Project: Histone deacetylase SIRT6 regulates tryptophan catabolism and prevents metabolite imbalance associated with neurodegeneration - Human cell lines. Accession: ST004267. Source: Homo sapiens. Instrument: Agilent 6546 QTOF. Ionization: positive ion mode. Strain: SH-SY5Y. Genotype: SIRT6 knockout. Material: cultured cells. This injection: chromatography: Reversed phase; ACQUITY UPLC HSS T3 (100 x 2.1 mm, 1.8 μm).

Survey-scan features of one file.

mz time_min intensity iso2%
459.115 2.67 2.9e4 -
206.040 2.67 2.0e4 -
316.136 2.69 1.5e5 -
189.123 2.69 1.3e5 -
203.008 2.69 1.3e5 -
312.120 2.69 1.2e5 -
279.229 2.69 1.1e5 -
233.150 2.69 6.0e4 -
203.081 2.69 4.0e4 -
338.118 2.69 3.4e4 -
329.181 2.69 3.4e4 -
218.982 2.69 3.3e4 -
243.074 2.69 3.1e4 -
265.085 2.69 3.0e4 -
251.173 2.69 2.8e4 -
454.182 2.69 2.8e4 -
148.004 2.69 2.2e4 -
240.240 2.69 2.0e4 -
328.132 2.69 1.9e4 -
296.121 2.71 1.6e5 -
134.045 2.71 7.7e4 -
274.139 2.71 4.5e4 -
312.095 2.71 3.6e4 -
201.073 2.71 3.5e4 -
166.047 2.71 2.7e4 -
233.099 2.71 2.3e4 -
254.823 2.71 2.0e4 -
216.015 2.71 2.0e4 -
96.922 2.73 8.4e4 -
196.865 2.73 3.9e4 -
198.862 2.73 3.5e4 -
170.042 2.73 3.5e4 -
144.065 2.73 3.4e4 -
98.919 2.73 3.4e4 -
247.102 2.73 3.2e4 -
282.119 2.73 2.5e4 -
206.894 2.73 1.9e4 -
106.026 2.73 1.9e4 -
138.906 2.75 9.9e4 -
285.278 2.75 6.0e4 -
212.091 2.75 2.8e4 -
256.820 2.75 2.8e4 -
192.024 2.75 2.4e4 -
269.113 2.75 2.1e4 -
158.964 2.75 2.1e4 -
148.935 2.75 2.1e4 -
151.035 2.77 4.3e4 -
298.114 2.77 3.3e4 -
156.138 2.77 2.9e4 -
429.104 2.77 2.1e4 -
303.145 2.77 1.9e4 -
120.065 2.79 1.6e5 -
326.146 2.79 1.2e5 -
82.945 2.79 9.8e4 -
140.903 2.79 6.6e4 -
263.096 2.79 4.8e4 -
245.149 2.79 4.2e4 -
210.076 2.81 6.0e4 -
265.111 2.81 4.2e4 -
169.047 2.81 2.2e4 -
582.905 2.81 1.9e4 -
200.092 2.83 6.6e4 -
104.107 2.83 5.0e4 -
218.102 2.83 3.7e4 -
262.066 2.83 3.4e4 -
256.058 2.83 2.3e4 -
390.187 2.83 1.9e4 -
372.083 2.85 8.5e4 -
239.102 2.85 6.8e4 -
378.094 2.85 5.6e4 -
597.163 2.85 4.5e4 -
157.047 2.85 2.6e4 -
400.076 2.85 2.2e4 -
241.079 2.87 1.3e5 -
310.139 2.87 1.0e5 -
195.111 2.87 6.3e4 -
173.128 2.87 6.1e4 -
137.046 2.87 5.2e4 -
305.086 2.87 4.9e4 -
283.104 2.87 4.3e4 -
253.118 2.87 4.0e4 -
257.053 2.87 3.7e4 -
441.104 2.87 3.5e4 -
332.121 2.87 2.4e4 -
419.123 2.87 2.4e4 -
110.009 2.87 2.3e4 -
429.197 2.87 2.0e4 -
375.223 2.87 2.0e4 -
430.088 2.90 6.5e4 -
316.127 2.90 3.9e4 -
172.042 2.90 3.8e4 -
232.154 2.90 2.7e4 -
195.123 2.90 2.5e4 -
452.070 2.90 2.2e4 -
217.154 2.92 1.4e5 -
378.132 2.92 7.8e4 -
175.086 2.92 2.7e4 -
247.111 2.92 2.4e4 -
220.064 2.92 2.2e4 -
400.114 2.92 2.2e4 -
97.089 2.94 5.5e4 -
137.071 2.94 4.1e4 -
710.137 2.94 3.7e4 -
688.155 2.94 3.7e4 -
385.219 2.94 3.3e4 -
105.602 2.94 2.6e4 -
732.119 2.94 2.2e4 -
344.581 2.94 2.2e4 -
267.268 2.96 4.6e4 -
387.234 2.96 3.2e4 -
229.154 2.96 3.1e4 -
646.986 2.96 2.1e4 -
640.854 2.96 2.1e4 -
250.093 2.98 9.9e4 -
380.148 2.98 4.5e4 -
577.245 2.98 3.9e4 -
362.155 2.98 3.1e4 -
628.901 2.98 3.0e4 -
199.084 2.98 2.3e4 -
269.111 3.00 1.5e5 -
291.092 3.00 5.1e4 -
211.107 3.00 3.8e4 -
401.287 3.00 2.5e4 -
313.075 3.00 2.3e4 -
267.134 3.02 8.7e4 -
230.138 3.02 6.2e4 -
429.245 3.02 5.6e4 -
183.026 3.02 2.4e4 -
186.019 3.04 1.0e5 -
205.008 3.04 8.4e4 -
174.112 3.04 6.0e4 -
247.101 3.04 5.4e4 -
122.027 3.04 4.5e4 -
208.001 3.04 4.4e4 -
235.111 3.04 3.8e4 -
241.152 3.04 3.5e4 -
362.101 3.04 2.5e4 -
258.251 3.04 2.1e4 -
430.265 3.04 2.0e4 -
606.919 3.06 1.4e5 -
100.112 3.06 9.2e4 -
143.068 3.06 4.4e4 -
483.991 3.06 3.4e4 -
578.923 3.06 2.9e4 -
90.977 3.08 9.7e4 -
560.267 3.08 9.1e4 -
73.532 3.08 8.0e4 -
280.637 3.08 5.2e4 -
625.004 3.08 4.2e4 -
582.248 3.08 3.9e4 -
402.093 3.08 3.1e4 -
380.112 3.08 1.9e4 -
262.165 3.10 1.5e5 -
297.108 3.10 7.9e4 -
276.144 3.10 5.1e4 -
254.100 3.10 5.1e4 -
443.213 3.10 3.0e4 -
319.089 3.10 2.3e4 -
405.009 3.10 2.1e4 -
216.030 3.13 1.5e5 -
127.050 3.13 7.0e4 -
238.012 3.13 6.4e4 -
334.154 3.13 4.2e4 -
280.960 3.13 2.7e4 -
157.083 3.15 1.6e5 -
265.080 3.15 7.7e4 -
281.074 3.15 7.6e4 -
259.092 3.15 7.4e4 -
157.047 3.15 2.7e4 -
328.096 3.15 1.9e4 -
311.123 3.17 7.2e4 -
373.208 3.17 6.2e4 -
138.091 3.17 4.4e4 -
106.050 3.17 3.7e4 -
272.160 3.17 2.7e4 -
338.097 3.19 1.4e5 -
287.061 3.19 9.5e4 -
171.005 3.19 7.7e4 -
419.103 3.19 6.1e4 -
319.011 3.19 5.8e4 -
603.023 3.19 5.2e4 -
303.095 3.19 3.7e4 -
289.050 3.19 3.7e4 -
196.045 3.19 3.4e4 -
421.093 3.19 3.1e4 -
215.048 3.19 3.0e4 -
255.041 3.19 2.9e4 -
375.001 3.19 2.9e4 -
322.187 3.19 2.7e4 -
441.085 3.19 2.2e4 -
110.034 3.19 2.1e4 -
846.980 3.19 2.0e4 -
471.154 3.19 1.9e4 -
551.007 3.19 1.8e4 -
192.987 3.21 1.5e5 -
347.011 3.21 1.3e5 -
328.139 3.21 1.2e5 -
325.029 3.21 9.9e4 -
287.073 3.21 8.8e4 -
684.008 3.21 7.8e4 -
227.995 3.21 7.0e4 -
705.990 3.21 6.5e4 -
507.043 3.21 6.0e4 -
435.080 3.21 5.0e4 -
156.042 3.21 4.8e4 -
714.938 3.21 4.6e4 -
303.038 3.21 4.4e4 -
152.023 3.21 4.3e4 -
178.107 3.21 4.2e4 -
360.079 3.21 4.0e4 -
368.993 3.21 4.0e4 -
246.040 3.21 3.5e4 -
106.515 3.21 3.3e4 -
350.121 3.21 3.1e4 -
529.025 3.21 3.0e4 -
727.972 3.21 2.9e4 -
222.029 3.21 2.8e4 -
664.003 3.21 2.7e4 -
144.034 3.21 2.4e4 -
868.961 3.21 2.4e4 -
779.028 3.21 2.3e4 -
485.060 3.21 2.2e4 -
838.032 3.21 2.2e4 -
668.945 3.21 2.2e4 -
860.014 3.21 2.2e4 -
150.076 3.21 2.2e4 -
116.050 3.21 2.1e4 -
280.092 3.21 2.1e4 -
294.092 3.21 2.0e4 -
890.943 3.21 2.0e4 -
144.102 3.23 9.6e4 -
164.074 3.23 7.4e4 -
346.982 3.23 2.4e4 -
209.126 3.23 1.9e4 -
199.058 3.25 1.2e5 -
380.148 3.25 7.9e4 -
208.100 3.25 2.9e4 -
273.105 3.25 2.8e4 -
129.052 3.25 1.9e4 -
198.995 3.27 6.5e4 -
234.972 3.27 5.3e4 -
279.101 3.27 4.7e4 -
256.954 3.27 4.1e4 -
304.150 3.27 3.4e4 -
188.092 3.27 2.2e4 -
368.143 3.29 1.2e5 -
367.150 3.29 8.7e4 -
346.160 3.29 4.3e4 -
403.229 3.29 3.0e4 -
288.191 3.29 2.9e4 -
293.060 3.29 2.7e4 -
357.261 3.29 2.6e4 -
413.203 3.29 2.1e4 -
389.132 3.29 1.9e4 -
161.018 3.31 6.0e4 -
117.055 3.31 6.0e4 -
267.097 3.31 2.9e4 -
315.042 3.31 2.0e4 -
274.165 3.33 1.1e5 -
217.154 3.33 6.5e4 -
172.956 3.33 3.1e4 -
235.111 3.33 3.1e4 -
136.062 3.33 2.8e4 -
376.171 3.33 2.6e4 -
194.117 3.33 2.6e4 -
90.507 3.33 2.3e4 -
65.013 3.33 2.0e4 -
606.919 3.35 1.4e5 -
90.977 3.35 9.6e4 -
89.507 3.35 7.6e4 -
301.474 3.35 7.5e4 -
81.521 3.35 6.7e4 -
425.202 3.35 5.9e4 -
573.948 3.35 5.8e4 -
138.906 3.35 5.2e4 -
416.109 3.35 5.0e4 -
279.134 3.35 4.6e4 -
158.003 3.35 3.8e4 -
140.903 3.35 3.8e4 -
578.923 3.35 3.0e4 -
348.176 3.35 2.9e4 -
61.039 3.35 2.9e4 -
321.987 3.35 2.8e4 -
347.142 3.35 2.5e4 -
236.642 3.35 2.4e4 -
595.930 3.35 2.3e4 -
618.872 3.35 2.2e4 -
297.466 3.35 1.9e4 -
261.131 3.35 1.9e4 -
121.974 3.35 1.8e4 -
338.132 3.38 4.9e4 -
216.626 3.38 3.3e4 -
408.106 3.38 3.3e4 -
101.060 3.38 2.5e4 -
421.174 3.40 5.5e4 -
316.150 3.40 4.4e4 -
268.008 3.40 4.4e4 -
174.112 3.40 2.2e4 -
243.170 3.42 1.3e5 -
367.197 3.42 1.3e5 -
219.134 3.42 7.7e4 -
481.229 3.42 5.2e4 -
226.024 3.42 4.4e4 -
330.166 3.42 2.6e4 -
282.142 3.44 1.1e5 -
449.223 3.44 8.4e4 -
471.206 3.44 7.9e4 -
298.116 3.44 3.0e4 -
387.122 3.44 2.9e4 -
167.301 3.44 2.4e4 -
147.113 3.44 2.2e4 -
244.025 3.44 2.1e4 -
93.070 3.44 2.0e4 -
642.130 3.46 1.2e5 36
166.500 3.46 1.2e5 -
168.121 3.46 1.1e5 -
295.129 3.46 9.2e4 -
289.090 3.46 8.5e4 -
771.232 3.46 6.8e4 -
518.213 3.46 6.7e4 23
77.038 3.46 6.4e4 -
455.069 3.46 5.9e4 34
150.059 3.46 5.9e4 -
534.190 3.46 5.5e4 -
550.163 3.46 4.9e4 27
913.053 3.46 4.8e4 -
375.129 3.46 4.7e4 31
249.126 3.46 4.2e4 -
935.035 3.46 3.5e4 20
572.144 3.46 3.5e4 -
297.181 3.46 3.5e4 -
700.088 3.46 3.5e4 67
613.153 3.46 3.2e4 -
189.081 3.46 3.1e4 -
685.281 3.46 2.9e4 -
168.074 3.46 2.3e4 -
144.102 3.46 2.2e4 -
166.712 3.46 2.1e4 -
540.195 3.46 2.1e4 -
768.109 3.46 2.0e4 -
317.111 3.46 1.9e4 -
168.026 3.46 1.9e4 -
168.034 3.46 1.9e4 -
513.027 3.46 1.9e4 -
168.013 3.46 1.9e4 -
166.419 3.48 1.6e5 -
166.438 3.48 1.5e5 -
166.453 3.48 1.4e5 -
166.470 3.48 1.3e5 -
746.120 3.48 6.1e4 -
195.123 3.48 5.7e4 -
739.027 3.48 5.1e4 -
246.145 3.48 5.0e4 -
148.079 3.48 4.8e4 -
829.190 3.48 4.8e4 42
649.070 3.48 3.5e4 -
121.078 3.48 3.3e4 -
268.126 3.48 3.1e4 -
454.169 3.48 2.6e4 -
887.149 3.48 2.3e4 75
556.172 3.48 1.9e4 -
433.087 3.48 1.9e4 -
761.009 3.48 1.9e4 -
166.428 3.50 1.5e5 -
166.488 3.50 1.2e5 -
166.525 3.50 1.0e5 -
166.504 3.50 1.0e5 -
166.516 3.50 9.9e4 -
166.539 3.50 9.3e4 -
166.553 3.50 9.3e4 -
166.559 3.50 9.0e4 -
166.863 3.50 9.0e4 -
166.607 3.50 8.3e4 -
166.642 3.50 7.3e4 -
166.676 3.50 6.9e4 -
168.158 3.50 6.8e4 -
166.663 3.50 6.6e4 -
166.691 3.50 6.3e4 -
166.706 3.50 5.9e4 -
166.726 3.50 5.7e4 -
166.743 3.50 5.5e4 -
166.777 3.50 5.1e4 -
166.784 3.50 5.0e4 -
166.829 3.50 4.7e4 -
166.843 3.50 4.5e4 -
891.071 3.52 6.3e4 14
717.044 3.52 3.2e4 -
399.142 3.52 2.0e4 -
153.139 3.52 2.0e4 -
203.139 3.54 7.1e4 -
421.061 3.56 2.1e4 -
138.032 3.58 1.1e5 -
725.993 3.58 5.9e4 -
231.170 3.58 5.7e4 -
287.136 3.58 3.5e4 -
163.084 3.58 3.3e4 -
101.072 3.58 2.8e4 -
774.156 3.58 2.4e4 -
101.086 3.58 2.3e4 -
123.069 3.58 2.2e4 -
